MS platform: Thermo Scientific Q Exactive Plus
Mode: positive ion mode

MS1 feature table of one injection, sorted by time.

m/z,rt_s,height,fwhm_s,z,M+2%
158.961,21,1.8e6,7,-,-
118.086,29,2.8e6,11,-,-
158.961,31,1.8e6,8,-,-
228.118,35,5.2e5,4,-,-
240.125,36,1.5e6,4,3,-
234.122,36,8.3e5,4,3,-
368.689,36,7.8e5,4,2,-
129.138,38,1.8e6,6,-,-
92.041,38,1.2e6,5,-,-
112.112,38,1.1e6,5,-,-
228.614,38,7.1e5,5,-,-
170.046,40,3.0e6,3,-,-
268.948,40,2.7e6,3,-,-
286.958,40,2.5e6,4,-,-
309.974,40,1.9e6,3,-,-
142.035,40,1.7e6,5,-,-
245.995,40,1.7e6,3,-,-
128.519,40,1.6e6,3,-,-
187.056,40,1.6e6,5,-,-
287.959,40,1.1e6,3,-,-
269.948,40,1.0e6,3,-,-
106.004,40,8.9e5,3,-,-
310.975,40,8.3e5,3,-,-
103.550,40,8.2e5,2,-,-
441.930,40,8.1e5,3,-,-
484.890,40,7.3e5,3,-,-
314.953,40,6.6e5,3,-,-
468.913,40,6.6e5,3,-,-
240.953,40,6.3e5,3,-,-
164.067,40,6.0e5,3,-,-
174.025,40,5.7e5,3,-,-
304.969,40,4.8e5,2,-,-
332.964,40,4.7e5,3,-,-
272.942,40,4.6e5,3,-,-
185.023,40,4.2e6,3,-,-
88.953,40,4.1e6,3,-,-
255.944,40,3.9e6,3,-,-
92.522,40,3.4e6,3,-,-
353.947,40,3.1e6,3,-,-
201.973,40,3.1e6,3,-,-
